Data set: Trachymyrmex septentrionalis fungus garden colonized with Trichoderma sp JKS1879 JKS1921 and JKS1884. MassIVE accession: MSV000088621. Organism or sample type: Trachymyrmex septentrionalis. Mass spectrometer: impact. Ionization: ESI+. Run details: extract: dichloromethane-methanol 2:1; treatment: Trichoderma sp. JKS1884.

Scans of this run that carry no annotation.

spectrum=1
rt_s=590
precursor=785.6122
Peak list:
109.1031 / 1
184.0751 / 9
185.0766 / 1
195.1055 / 1
227.1961 / 1
269.2516 / 3
270.2521 / 3
271.2574 / 1
277.2156 / 1
295.1497 / 1
377.2604 / 1
501.3307 / 1
508.5627 / 1
547.3595 / 1
782.5348 / 1
783.5255 / 1
783.6005 / 2
785.6113 / 100

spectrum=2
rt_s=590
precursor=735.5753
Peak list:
133.0894 / 1
160.1272 / 1
184.0726 / 4
269.2470 / 15
270.2497 / 4
295.1479 / 1
307.2626 / 2
308.2681 / 1
340.2725 / 1
421.2375 / 1
507.3563 / 1
732.5978 / 1
735.5742 / 100

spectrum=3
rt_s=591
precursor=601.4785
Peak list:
123.0461 / 5
193.1440 / 4
256.2682 / 4
281.2488 / 7
283.2625 / 4
317.2077 / 70
318.2134 / 16
319.2174 / 4
341.2592 / 13
342.2625 / 20
343.2754 / 5
501.3844 / 6
502.3948 / 6
597.5116 / 7
598.5078 / 100
599.5154 / 51
601.4824 / 45

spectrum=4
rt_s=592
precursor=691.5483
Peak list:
269.2461 / 2
307.2629 / 1
691.5480 / 100

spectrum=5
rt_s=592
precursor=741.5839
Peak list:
184.0748 / 1
247.1713 / 1
269.2473 / 4
270.2494 / 1
271.2501 / 1
333.2151 / 1
335.2202 / 1
433.3020 / 2
457.2885 / 1
465.3221 / 1
603.5497 / 1
617.4041 / 1
737.5756 / 1
738.5577 / 1
738.6020 / 1
739.6310 / 1
741.5853 / 100

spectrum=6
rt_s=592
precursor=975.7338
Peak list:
197.1422 / 1
283.2625 / 6
284.2658 / 6
377.2276 / 1
377.2541 / 1
574.3847 / 1
685.4650 / 1
731.4706 / 1
737.4885 / 1
741.4900 / 1
762.5635 / 1
785.5602 / 1
813.5968 / 1
843.6133 / 1
852.5760 / 1
971.7777 / 1
973.6965 / 1
975.7387 / 100

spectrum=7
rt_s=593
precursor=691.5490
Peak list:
269.2486 / 2
307.2626 / 1
691.5480 / 100

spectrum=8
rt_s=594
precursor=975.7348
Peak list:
225.1159 / 3
263.0926 / 3
283.2600 / 12
323.1350 / 3
335.2147 / 3
337.1667 / 4
520.3245 / 3
534.3864 / 3
673.4603 / 3
683.4302 / 3
715.5063 / 3
743.4817 / 3
755.5283 / 2
767.4720 / 2
785.5403 / 2
801.5780 / 4
973.7117 / 4
975.7338 / 100

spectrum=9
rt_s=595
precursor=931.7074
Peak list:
283.2638 / 6
284.2655 / 4
285.2701 / 1
601.4765 / 1
605.2378 / 1
927.7926 / 1
931.7075 / 100

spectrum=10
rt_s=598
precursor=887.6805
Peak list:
283.2619 / 3
284.2662 / 1
285.2725 / 1
887.6793 / 100

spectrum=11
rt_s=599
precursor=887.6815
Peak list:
283.2600 / 3
284.2652 / 2
285.2693 / 1
887.6795 / 100

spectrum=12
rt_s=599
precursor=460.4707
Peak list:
99.1233 / 8
107.0759 / 100
108.0811 / 10
109.0725 / 8
119.0854 / 11
144.1384 / 6
148.1151 / 5
154.0494 / 7
175.1460 / 5
207.0939 / 5
269.2502 / 6
282.3170 / 7
413.2531 / 5
443.2475 / 5

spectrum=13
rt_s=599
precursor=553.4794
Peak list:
267.2636 / 7
268.2738 / 2
284.3300 / 1
296.3320 / 13
297.2404 / 9
297.3361 / 4
298.2397 / 2
298.3107 / 2
300.3249 / 3
341.2585 / 2
356.3892 / 2
534.5906 / 2
535.5965 / 2
550.5904 / 18
550.6214 / 13
551.4642 / 26
551.6127 / 11
553.4788 / 100

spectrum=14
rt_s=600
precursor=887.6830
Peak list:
111.0695 / 1
166.1783 / 1
240.0604 / 1
277.2089 / 1
283.2639 / 4
284.2682 / 3
309.2780 / 1
336.2254 / 1
557.4687 / 1
573.4462 / 2
574.4443 / 1
575.4621 / 1
593.2755 / 2
661.4559 / 1
705.4919 / 1
884.6850 / 2
885.6730 / 2
887.6823 / 100

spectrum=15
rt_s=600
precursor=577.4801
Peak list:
268.2973 / 1
270.3200 / 2
284.3311 / 1
289.2861 / 1
296.3339 / 1
298.3147 / 1
300.3232 / 8
301.2116 / 2
307.2710 / 2
310.3466 / 1
323.1929 / 3
324.1989 / 1
324.3572 / 2
326.3745 / 2
352.3998 / 2
575.3735 / 1
575.4664 / 1
577.4808 / 100

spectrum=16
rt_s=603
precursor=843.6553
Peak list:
283.2653 / 2
284.2675 / 3
843.6547 / 100

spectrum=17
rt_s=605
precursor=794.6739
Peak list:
283.2636 / 100
284.2672 / 19

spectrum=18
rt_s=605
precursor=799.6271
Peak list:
283.2628 / 1
284.2653 / 1
799.6273 / 100

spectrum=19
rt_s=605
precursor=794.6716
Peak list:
283.2626 / 100
284.2656 / 17

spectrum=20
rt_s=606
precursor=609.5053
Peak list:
271.2481 / 1
283.2653 / 2
284.3179 / 1
310.3082 / 1
323.3291 / 1
340.3921 / 1
352.3965 / 1
441.3225 / 1
605.5038 / 1
606.4993 / 4
606.6513 / 18
607.4925 / 1
607.5454 / 1
607.6568 / 8
609.5059 / 100

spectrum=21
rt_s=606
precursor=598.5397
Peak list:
109.1046 / 6
121.1063 / 6
245.2318 / 5
307.2612 / 100
308.2628 / 23
309.2660 / 6
356.3868 / 6
595.6944 / 13

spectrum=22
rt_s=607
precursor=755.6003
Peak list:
283.2624 / 1
284.2664 / 1
755.6001 / 100

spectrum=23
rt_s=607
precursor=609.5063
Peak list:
282.3174 / 1
283.2585 / 1
296.3294 / 1
352.3849 / 1
441.3045 / 1
605.4938 / 1
606.4205 / 1
606.5027 / 1
606.6499 / 14
607.6535 / 8
609.5037 / 100

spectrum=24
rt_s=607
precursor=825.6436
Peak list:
95.0903 / 1
101.0740 / 1
177.1160 / 1
283.2627 / 4
284.2690 / 2
309.2781 / 2
310.2836 / 4
311.2847 / 3
495.3593 / 1
496.3958 / 1
517.3747 / 1
755.6026 / 2
756.6060 / 1
757.5964 / 1
822.6991 / 1
823.5175 / 1
823.5809 / 1
825.6448 / 100

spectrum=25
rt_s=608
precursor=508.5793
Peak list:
253.2149 / 1
256.3005 / 3
272.2971 / 1
284.3306 / 3
340.3927 / 1
506.5615 / 1
508.5796 / 100

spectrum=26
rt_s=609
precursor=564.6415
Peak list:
283.2634 / 2
284.3314 / 1
312.3583 / 1
328.3564 / 1
561.4742 / 1
562.4066 / 1
562.6206 / 2
564.6413 / 100

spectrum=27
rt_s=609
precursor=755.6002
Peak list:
283.2615 / 1
284.2648 / 1
755.5995 / 100

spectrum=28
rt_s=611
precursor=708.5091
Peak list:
283.2614 / 52
284.2657 / 11
439.2006 / 19
495.2642 / 95
496.2666 / 29
497.2679 / 5
551.3258 / 100
552.3286 / 35
553.3285 / 7
607.3891 / 82
608.3923 / 36
609.3957 / 6
663.4519 / 49
664.4536 / 23
665.4601 / 6

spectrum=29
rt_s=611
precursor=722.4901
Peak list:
439.1997 / 9
495.2631 / 43
496.2671 / 15
551.3255 / 42
552.3293 / 17
607.3897 / 30
608.3915 / 12
663.4507 / 14
664.4537 / 7
685.4330 / 100
686.4352 / 4

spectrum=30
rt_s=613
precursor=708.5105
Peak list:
283.2621 / 98
284.2657 / 17
439.2004 / 15
440.2057 / 4
495.2632 / 90
496.2673 / 27
497.2656 / 5
551.3259 / 100
552.3298 / 37
553.3334 / 6
607.3890 / 95
608.3909 / 36
609.3961 / 8
663.4521 / 66
664.4562 / 29
665.4569 / 7

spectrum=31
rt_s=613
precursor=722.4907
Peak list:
439.2006 / 5
495.2635 / 30
496.2654 / 9
551.3260 / 30
552.3281 / 10
607.3875 / 21
608.3922 / 10
663.4500 / 9
664.4540 / 5
685.4334 / 100
686.4390 / 6

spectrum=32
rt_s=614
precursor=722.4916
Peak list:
495.2645 / 17
496.2691 / 5
551.3303 / 16
552.3289 / 5
607.3903 / 13
608.3917 / 4
663.4542 / 5
685.4356 / 100
686.4412 / 7

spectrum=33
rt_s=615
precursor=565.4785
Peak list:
284.3288 / 1
312.3651 / 1
328.3549 / 1
340.3925 / 1
397.2834 / 1
397.2954 / 1
562.6347 / 1
563.6272 / 1
565.4791 / 100

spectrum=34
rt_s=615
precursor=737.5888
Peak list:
283.2604 / 2
284.2750 / 1
309.2768 / 1
310.2794 / 1
551.3178 / 1
737.5901 / 100

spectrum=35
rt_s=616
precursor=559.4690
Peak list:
149.0556 / 1
201.1708 / 1
239.0306 / 1
261.2218 / 1
268.2885 / 1
269.2486 / 17
270.2505 / 4
313.2950 / 1
477.3044 / 1
516.8924 / 1
519.4069 / 1
557.6135 / 1
559.4680 / 100

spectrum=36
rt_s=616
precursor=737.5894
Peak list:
283.2632 / 3
309.2746 / 1
310.2766 / 1
311.2919 / 1
607.3978 / 1
737.5908 / 100

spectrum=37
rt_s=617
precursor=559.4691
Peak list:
203.1482 / 2
269.2403 / 6
283.2627 / 3
284.3318 / 2
306.2714 / 3
364.1650 / 2
559.4684 / 100

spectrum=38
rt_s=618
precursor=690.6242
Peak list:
283.2625 / 100
284.2667 / 13
309.2757 / 19
310.2846 / 6
686.4316 / 4
687.4391 / 29
688.4397 / 15

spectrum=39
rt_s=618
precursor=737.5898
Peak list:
121.1107 / 4
149.1398 / 3
153.0399 / 4
237.2210 / 4
246.2253 / 3
247.2475 / 3
283.2679 / 11
284.2746 / 6
309.2765 / 5
310.2867 / 3
407.1972 / 4
477.3812 / 3
607.3880 / 4
667.5659 / 4
734.5458 / 4
737.5899 / 100

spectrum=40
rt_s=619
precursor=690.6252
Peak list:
133.0883 / 5
283.2620 / 100
284.2668 / 15
309.2780 / 43
310.2802 / 16
687.4469 / 23
688.4532 / 12
690.6294 / 15

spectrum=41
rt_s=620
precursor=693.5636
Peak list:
283.2614 / 3
309.2787 / 1
310.2772 / 1
690.6299 / 1
693.5641 / 100

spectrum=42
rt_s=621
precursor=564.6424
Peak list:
284.3311 / 1
310.3036 / 1
312.3612 / 1
328.3500 / 1
340.3964 / 1
561.3914 / 1
562.6193 / 3
564.6420 / 100

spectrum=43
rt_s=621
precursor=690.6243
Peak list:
283.2627 / 19
309.2018 / 4
309.2781 / 100
310.2811 / 19
525.3686 / 5
686.4370 / 5
687.4400 / 30
688.4378 / 10

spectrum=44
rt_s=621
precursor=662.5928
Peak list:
283.2636 / 100
284.2646 / 23
383.1374 / 6
439.2024 / 19
495.2672 / 40
496.2701 / 17
551.3229 / 23
552.3296 / 6
607.3929 / 8

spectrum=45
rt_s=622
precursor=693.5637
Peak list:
123.1134 / 1
133.0892 / 1
195.0991 / 1
234.2190 / 1
283.2614 / 1
284.2729 / 1
296.2959 / 1
309.2813 / 1
310.2812 / 1
311.2975 / 1
328.3635 / 1
359.2868 / 1
559.4843 / 1
602.6860 / 1
607.3723 / 1
673.2593 / 1
691.7554 / 1
693.5632 / 100

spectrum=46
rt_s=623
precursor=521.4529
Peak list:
112.0531 / 1
131.0883 / 1
184.2106 / 1
249.1709 / 1
267.2671 / 1
268.2953 / 1
270.2802 / 1
270.3139 / 2
284.3368 / 1
288.0898 / 1
289.0961 / 1
296.3250 / 2
298.3081 / 1
334.3672 / 1
352.3531 / 2
370.3617 / 2
506.5642 / 1
521.4536 / 100

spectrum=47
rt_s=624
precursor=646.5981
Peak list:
195.1267 / 4
283.2623 / 100
284.2676 / 28
309.2809 / 22
325.2101 / 6
646.6001 / 7

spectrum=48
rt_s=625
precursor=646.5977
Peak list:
283.2639 / 100
284.2661 / 19
309.2783 / 46
310.2810 / 12
646.5948 / 8

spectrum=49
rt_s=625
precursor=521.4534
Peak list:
239.2432 / 2
240.2479 / 1
267.2710 / 1
268.3001 / 3
270.3149 / 3
271.3356 / 1
284.3327 / 1
296.3261 / 1
298.3351 / 1
300.3304 / 1
335.1823 / 1
352.3489 / 2
353.2661 / 1
370.3674 / 2
482.2906 / 1
518.3792 / 1
519.3588 / 1
521.4525 / 100

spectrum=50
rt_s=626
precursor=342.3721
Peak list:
142.1611 / 7
170.1934 / 7
212.2380 / 4
226.2540 / 5
240.2745 / 9
254.2838 / 100
255.2914 / 26
256.2975 / 14
272.2936 / 75
273.3008 / 7
282.3147 / 24
283.3210 / 6
298.3499 / 4
310.3470 / 7
340.3955 / 44
342.3720 / 13

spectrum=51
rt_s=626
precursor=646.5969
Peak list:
283.2616 / 59
284.2642 / 12
309.2761 / 100
310.2784 / 18
311.2821 / 4
325.2179 / 5
481.3452 / 7

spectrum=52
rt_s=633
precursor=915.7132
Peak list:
311.2916 / 3
312.3006 / 4
518.2278 / 2
531.2314 / 7
559.2372 / 2
591.1524 / 2
591.1810 / 2
591.2589 / 44
592.2652 / 10
609.2889 / 2
659.2958 / 5
677.2964 / 17
678.3036 / 3
827.6019 / 2
915.7172 / 100

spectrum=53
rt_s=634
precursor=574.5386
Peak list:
283.2623 / 100
284.2659 / 18

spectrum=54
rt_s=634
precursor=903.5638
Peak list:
460.2259 / 16
492.2500 / 17
493.2545 / 7
505.2209 / 9
519.2394 / 26
520.2454 / 82
521.2487 / 29
548.2778 / 14
575.2639 / 13
593.2711 / 11
606.2828 / 78
607.2858 / 31
608.2869 / 8
635.2838 / 13
885.5524 / 10
886.5642 / 22
887.5560 / 8
903.5652 / 100

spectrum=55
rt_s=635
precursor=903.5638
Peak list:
460.2241 / 17
492.2491 / 21
493.2531 / 7
505.2214 / 9
519.2375 / 25
520.2442 / 83
521.2474 / 28
548.2764 / 15
575.2635 / 13
593.2747 / 13
606.2817 / 81
607.2856 / 30
608.2870 / 7
635.2846 / 14
885.5522 / 9
886.5599 / 22
887.5598 / 11
903.5645 / 100

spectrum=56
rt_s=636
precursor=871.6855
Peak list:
133.0886 / 1
151.0916 / 1
269.2250 / 1
311.2920 / 3
312.2939 / 2
573.4366 / 1
589.4137 / 1
593.2674 / 1
781.5205 / 1
867.7185 / 1
869.5869 / 1
871.6860 / 100

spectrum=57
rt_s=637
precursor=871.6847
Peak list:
311.2913 / 4
312.2969 / 2
313.3000 / 1
867.7428 / 1
871.6848 / 100

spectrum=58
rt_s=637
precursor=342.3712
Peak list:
142.1700 / 4
173.0794 / 5
188.2029 / 4
198.2134 / 5
217.2349 / 4
226.2548 / 6
254.2785 / 14
272.2945 / 60
273.3008 / 14
274.2979 / 7
282.3127 / 7
283.3049 / 5
286.3018 / 4
310.3419 / 12
340.3929 / 100

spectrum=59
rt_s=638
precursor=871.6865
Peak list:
114.0703 / 1
311.2922 / 3
312.2959 / 3
313.3036 / 1
455.2802 / 1
561.3665 / 1
783.5040 / 1
783.5628 / 1
866.6890 / 1
868.6887 / 1
869.7173 / 1
871.6862 / 100

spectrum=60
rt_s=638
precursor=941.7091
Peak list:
335.2183 / 18
377.2621 / 17
597.3682 / 17
611.4554 / 13
629.4670 / 22
683.4948 / 15
701.4988 / 28
713.4901 / 21
740.5893 / 22
765.5337 / 68
766.5276 / 27
835.6038 / 53
836.6103 / 34
853.6182 / 100
854.6189 / 55
855.6152 / 14
923.6943 / 21
941.7013 / 22
